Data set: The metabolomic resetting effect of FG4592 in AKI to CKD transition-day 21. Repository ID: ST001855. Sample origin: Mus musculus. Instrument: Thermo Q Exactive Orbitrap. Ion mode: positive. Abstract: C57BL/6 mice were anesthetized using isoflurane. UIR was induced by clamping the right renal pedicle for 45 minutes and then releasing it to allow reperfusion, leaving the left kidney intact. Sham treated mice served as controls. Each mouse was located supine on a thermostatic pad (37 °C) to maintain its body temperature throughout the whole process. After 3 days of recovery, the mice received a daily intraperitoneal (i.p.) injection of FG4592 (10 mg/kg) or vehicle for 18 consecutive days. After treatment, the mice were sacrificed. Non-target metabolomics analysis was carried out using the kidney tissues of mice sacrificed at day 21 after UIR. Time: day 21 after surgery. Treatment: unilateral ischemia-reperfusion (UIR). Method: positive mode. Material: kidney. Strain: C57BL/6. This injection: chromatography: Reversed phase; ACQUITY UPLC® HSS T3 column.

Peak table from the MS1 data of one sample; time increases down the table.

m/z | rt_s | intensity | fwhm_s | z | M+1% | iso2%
324.2 | 707 | 1.8e5 | 11 | - | - | -
181.1 | 707 | 1.7e5 | 21 | - | - | -
114.1 | 709 | 1.5e6 | 29 | - | - | -
128.1 | 709 | 9.3e5 | 12 | - | - | -
224.1 | 709 | 7.1e5 | 11 | - | - | -
257.3 | 709 | 5.5e5 | 21 | - | - | -
518.3 | 709 | 4.7e5 | 47 | - | - | -
466.2 | 709 | 2.4e5 | 6 | - | - | -
207.1 | 709 | 2.3e5 | 17 | - | - | -
295.2 | 709 | 1.9e5 | 26 | - | - | -
230.6 | 709 | 1.7e5 | 8 | - | - | -
268.2 | 711 | 1.6e6 | 6 | - | - | -
113.0 | 711 | 1.6e6 | 42 | - | - | -
319.2 | 711 | 9.4e5 | 8 | - | - | -
337.2 | 711 | 9.4e5 | 6 | 1 | 17 | -
377.2 | 711 | 7.1e5 | 6 | - | - | -
184.1 | 711 | 6.8e5 | 9 | - | - | -
280.2 | 711 | 6.2e5 | 5 | - | - | -
130.1 | 711 | 5.7e5 | 9 | - | - | -
156.1 | 711 | 5.6e5 | 6 | - | - | -
301.2 | 711 | 5.5e5 | 6 | - | - | -
100.0 | 711 | 4.0e5 | 290 | - | - | -
302.1 | 711 | 3.1e5 | 8 | - | - | -
267.2 | 711 | 2.4e5 | 11 | - | - | -
117.1 | 711 | 2.2e5 | 52 | - | - | -
195.1 | 711 | 2.1e5 | 14 | - | - | -
498.3 | 711 | 1.8e5 | 61 | - | - | -
132.1 | 712 | 2.8e6 | 20 | 1 | 7 | 6
166.1 | 712 | 1.5e6 | 64 | - | - | -
132.1 | 712 | 4.8e5 | 14 | - | - | -
216.2 | 712 | 2.9e5 | 6 | - | - | -
185.1 | 712 | 2.4e5 | 18 | - | - | -
228.2 | 712 | 1.7e5 | 24 | - | - | -
246.2 | 714 | 1.9e6 | 12 | 1 | 11 | -
401.3 | 714 | 6.3e5 | 6 | - | - | -
224.1 | 714 | 4.8e5 | 20 | - | - | -
171.1 | 715 | 2.2e6 | 12 | - | - | -
427.3 | 715 | 1.2e6 | 9 | - | - | -
123.1 | 715 | 1.1e6 | 24 | - | - | -
304.3 | 715 | 1.0e6 | 6 | - | - | -
497.3 | 715 | 1.0e6 | 70 | - | - | -
284.3 | 715 | 8.5e5 | 35 | 1 | 19 | -
128.1 | 715 | 3.5e5 | 14 | - | - | -
174.1 | 715 | 3.3e5 | 35 | - | - | -
206.1 | 715 | 2.9e5 | 11 | - | - | -
119.1 | 715 | 2.4e5 | 24 | - | - | -
324.2 | 715 | 2.0e5 | 17 | - | - | -
112.1 | 715 | 1.9e5 | 64 | - | - | -
130.5 | 715 | 1.7e5 | 33 | - | - | -
232.2 | 717 | 1.1e6 | 5 | - | - | -
136.1 | 717 | 9.2e5 | 11 | - | - | -
230.2 | 717 | 4.5e5 | 6 | - | - | -
139.1 | 717 | 2.9e5 | 9 | - | - | -
187.1 | 717 | 2.8e5 | 15 | - | - | -
237.2 | 717 | 2.6e5 | 14 | - | - | -
152.1 | 717 | 1.8e5 | 9 | - | - | -
296.2 | 717 | 1.6e5 | 8 | - | - | -
270.1 | 718 | 1.9e6 | 6 | 1 | 15 | 12
236.2 | 718 | 9.0e5 | 9 | - | - | -
128.1 | 718 | 7.2e5 | 6 | - | - | -
141.1 | 718 | 4.8e5 | 9 | - | - | -
230.2 | 718 | 4.3e5 | 9 | - | - | -
525.4 | 718 | 3.0e5 | 24 | 1 | 36 | -
170.1 | 718 | 1.6e5 | 212 | - | - | -
288.3 | 718 | 1.6e5 | 12 | - | - | -
163.0 | 720 | 2.9e6 | 8 | 1 | 8 | 3
195.1 | 720 | 4.1e5 | 12 | - | - | -
112.5 | 720 | 2.3e5 | 19 | - | - | -
291.2 | 721 | 5.1e5 | 9 | - | - | -
131.1 | 721 | 4.8e5 | 42 | - | - | -
351.2 | 721 | 3.2e5 | 9 | - | - | -
439.3 | 721 | 2.9e5 | 76 | - | - | -
130.2 | 721 | 2.4e5 | 20 | - | - | -
137.1 | 721 | 2.2e5 | 14 | - | - | -
169.1 | 721 | 2.1e5 | 33 | - | - | -
170.1 | 721 | 1.7e5 | 59 | - | - | -
171.1 | 723 | 2.1e6 | 4 | 1 | 11 | 8
335.2 | 723 | 7.3e5 | 8 | - | - | -
348.3 | 723 | 5.5e5 | 6 | - | - | -
199.2 | 723 | 4.5e5 | 24 | - | - | -
317.2 | 723 | 4.0e5 | 8 | - | - | -
358.2 | 723 | 3.3e5 | 6 | - | - | -
128.1 | 723 | 3.1e5 | 11 | - | - | -
219.2 | 723 | 2.5e5 | 30 | - | - | -
302.2 | 723 | 1.8e5 | 11 | - | - | -
132.1 | 724 | 2.7e6 | 16 | 1 | 9 | -
144.1 | 724 | 1.2e6 | 84 | 1 | 9 | -
136.1 | 724 | 9.1e5 | 18 | - | - | -
107.1 | 724 | 6.0e5 | 50 | - | - | -
525.4 | 724 | 4.0e5 | 6 | - | - | -
233.1 | 724 | 3.9e5 | 4 | - | - | -
392.3 | 724 | 2.6e5 | 83 | - | - | -
190.0 | 726 | 3.0e6 | 133 | - | - | -
113.0 | 726 | 1.5e6 | 15 | - | - | -
104.1 | 726 | 8.7e5 | 115 | - | - | -
297.3 | 726 | 7.7e5 | 18 | - | - | -
114.1 | 726 | 6.2e5 | 45 | - | - | -
300.3 | 726 | 5.7e5 | 6 | - | - | -
141.1 | 726 | 5.3e5 | 16 | - | - | -
144.1 | 726 | 4.8e5 | 52 | - | - | -
